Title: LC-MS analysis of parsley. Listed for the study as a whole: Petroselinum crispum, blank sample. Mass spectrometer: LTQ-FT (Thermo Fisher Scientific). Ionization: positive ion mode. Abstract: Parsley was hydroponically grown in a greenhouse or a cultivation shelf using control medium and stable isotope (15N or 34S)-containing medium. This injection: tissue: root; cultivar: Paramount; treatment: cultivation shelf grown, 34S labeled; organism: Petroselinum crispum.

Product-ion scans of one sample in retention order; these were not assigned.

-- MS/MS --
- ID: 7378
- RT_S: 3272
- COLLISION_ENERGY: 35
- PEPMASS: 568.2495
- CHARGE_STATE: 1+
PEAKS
388.315,100
389.272,23

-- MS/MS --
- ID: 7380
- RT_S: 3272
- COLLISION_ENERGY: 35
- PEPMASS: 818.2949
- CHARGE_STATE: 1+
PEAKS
689.258,100
800.328,73
671.272,66
688.464,17
614.397,15
596.280,10
799.390,8
743.253,6
654.387,5
725.447,4

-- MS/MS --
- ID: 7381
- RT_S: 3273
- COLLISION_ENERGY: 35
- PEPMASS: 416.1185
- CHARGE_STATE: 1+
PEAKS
397.982,100
370.165,24
242.952,22
207.079,14
209.975,11
380.169,11
267.121,6
330.151,5

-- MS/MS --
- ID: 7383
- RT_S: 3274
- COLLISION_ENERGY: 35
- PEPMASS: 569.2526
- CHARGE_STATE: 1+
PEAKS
388.354,100
389.319,18

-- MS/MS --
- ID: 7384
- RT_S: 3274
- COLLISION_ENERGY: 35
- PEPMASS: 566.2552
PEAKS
388.274,100
548.284,5

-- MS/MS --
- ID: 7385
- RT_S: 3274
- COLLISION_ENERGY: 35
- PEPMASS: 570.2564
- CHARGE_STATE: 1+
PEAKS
389.319,100
390.299,33
551.382,5

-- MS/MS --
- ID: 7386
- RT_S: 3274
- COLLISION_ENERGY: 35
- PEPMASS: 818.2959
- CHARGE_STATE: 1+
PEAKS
689.261,100
800.325,62
671.332,52
614.180,20
688.498,13
799.553,11
596.317,8
670.584,7
743.300,6
653.356,5

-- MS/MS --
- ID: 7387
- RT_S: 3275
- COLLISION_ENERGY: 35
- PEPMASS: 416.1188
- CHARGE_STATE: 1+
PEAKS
398.038,100
370.069,26
243.024,26
207.171,15
380.118,13
209.997,10
267.164,9
330.274,7

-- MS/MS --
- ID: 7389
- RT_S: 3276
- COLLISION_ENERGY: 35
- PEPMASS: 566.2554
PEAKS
388.293,100
548.362,5

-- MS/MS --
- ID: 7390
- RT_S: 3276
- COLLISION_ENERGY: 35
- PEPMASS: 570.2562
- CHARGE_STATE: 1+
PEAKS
389.351,100
390.347,18
551.370,5

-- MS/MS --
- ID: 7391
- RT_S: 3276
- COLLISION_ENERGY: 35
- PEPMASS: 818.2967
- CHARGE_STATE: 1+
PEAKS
689.237,100
800.342,59
671.356,55
614.205,18
688.165,10
799.475,9
743.181,7
670.600,6
596.370,6
654.370,5

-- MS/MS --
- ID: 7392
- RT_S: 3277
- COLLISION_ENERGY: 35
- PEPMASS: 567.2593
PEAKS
388.317,100
389.257,16

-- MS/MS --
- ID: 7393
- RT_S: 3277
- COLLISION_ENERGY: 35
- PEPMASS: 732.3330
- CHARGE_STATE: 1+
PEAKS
714.396,100
439.236,33
457.276,19
696.402,18
713.760,13
657.382,10
277.309,9
697.382,7
639.454,5
475.189,5

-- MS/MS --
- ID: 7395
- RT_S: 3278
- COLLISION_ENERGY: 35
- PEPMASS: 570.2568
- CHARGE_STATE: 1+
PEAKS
389.290,100
388.341,28
390.294,20
551.353,4

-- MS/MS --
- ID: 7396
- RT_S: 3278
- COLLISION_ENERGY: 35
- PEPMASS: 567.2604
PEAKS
388.293,100
389.292,17

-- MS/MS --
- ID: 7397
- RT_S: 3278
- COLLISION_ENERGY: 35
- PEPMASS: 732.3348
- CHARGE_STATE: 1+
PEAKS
714.281,100
439.391,24
457.210,17
696.353,14
277.282,9
657.522,7
475.254,7
697.414,5
438.745,5
639.411,4

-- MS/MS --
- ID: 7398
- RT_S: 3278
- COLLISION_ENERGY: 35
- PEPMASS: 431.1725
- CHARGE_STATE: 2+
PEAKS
366.707,100
357.651,69
365.848,34
393.672,26
588.301,19
293.680,13
552.364,11
329.270,11
356.573,10
603.423,10

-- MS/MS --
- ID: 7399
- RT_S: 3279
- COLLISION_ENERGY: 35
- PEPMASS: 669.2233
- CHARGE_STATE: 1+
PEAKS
323.300,100
651.380,88
341.166,46
339.156,34
439.250,30
650.402,27
489.304,23
648.416,16
346.348,15
562.254,14

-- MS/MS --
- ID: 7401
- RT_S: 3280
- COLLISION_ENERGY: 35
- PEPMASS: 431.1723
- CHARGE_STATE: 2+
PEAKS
366.710,100
357.632,60
365.906,33
393.726,22
588.209,21
329.217,13
293.699,12
356.683,12
552.420,11
358.254,11

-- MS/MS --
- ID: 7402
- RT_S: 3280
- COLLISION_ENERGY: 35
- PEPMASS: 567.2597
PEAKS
388.284,100
389.304,16

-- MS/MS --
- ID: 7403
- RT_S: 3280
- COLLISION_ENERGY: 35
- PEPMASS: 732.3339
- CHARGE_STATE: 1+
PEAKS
714.330,100
439.246,27
457.199,16
696.339,15
277.201,8
657.452,8
475.213,6
697.377,6
639.329,4

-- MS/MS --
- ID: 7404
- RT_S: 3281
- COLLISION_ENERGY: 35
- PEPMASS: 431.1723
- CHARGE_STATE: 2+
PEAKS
366.745,100
357.837,53
393.783,25
588.222,18
293.697,12
329.284,10
315.211,9
603.361,8
552.274,7
423.312,7

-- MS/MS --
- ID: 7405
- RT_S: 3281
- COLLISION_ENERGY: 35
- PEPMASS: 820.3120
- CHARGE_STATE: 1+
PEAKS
802.372,100
690.311,43
801.339,30
691.376,20
672.354,20
673.324,16
689.493,12
519.159,5
615.332,5
784.418,4

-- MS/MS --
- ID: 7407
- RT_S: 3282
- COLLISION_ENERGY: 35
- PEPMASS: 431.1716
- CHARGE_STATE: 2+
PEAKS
366.726,100
357.814,64
365.879,42
393.735,25
356.987,23
588.294,19
293.594,16
603.349,13
329.250,13
552.306,12

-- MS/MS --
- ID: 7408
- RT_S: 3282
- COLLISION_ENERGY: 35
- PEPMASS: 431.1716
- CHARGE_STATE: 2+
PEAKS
366.744,100
357.638,43
393.623,19
358.305,16
588.295,14
329.241,10
293.590,9
552.239,8
603.277,8
423.287,7

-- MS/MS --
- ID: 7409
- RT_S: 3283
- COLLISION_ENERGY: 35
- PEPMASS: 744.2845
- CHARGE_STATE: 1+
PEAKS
726.285,100
708.277,48
597.345,41
579.272,39
725.384,19
614.359,9
615.334,8
651.414,6
596.355,6
707.565,6

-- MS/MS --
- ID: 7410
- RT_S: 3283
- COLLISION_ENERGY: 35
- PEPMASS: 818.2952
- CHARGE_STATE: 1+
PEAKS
802.349,100
690.306,36
801.459,28
673.311,19
672.348,18
691.432,18
689.252,8
784.395,4
655.363,4

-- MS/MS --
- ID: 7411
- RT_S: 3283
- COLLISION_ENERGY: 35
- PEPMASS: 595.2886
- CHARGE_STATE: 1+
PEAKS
535.344,100
487.352,84
505.339,56
578.444,35
577.403,11
466.342,7

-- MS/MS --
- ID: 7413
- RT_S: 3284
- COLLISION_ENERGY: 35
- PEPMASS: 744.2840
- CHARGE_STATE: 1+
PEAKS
726.242,100
708.252,56
579.302,44
597.364,38
725.451,18
614.273,8
651.467,7
615.330,6
633.352,5
669.372,5

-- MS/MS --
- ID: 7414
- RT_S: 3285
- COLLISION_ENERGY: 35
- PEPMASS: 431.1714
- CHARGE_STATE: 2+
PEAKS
366.780,100
357.821,61
393.710,21
588.194,15
293.767,13
329.230,11
603.289,8
552.215,8
423.310,8
422.501,7
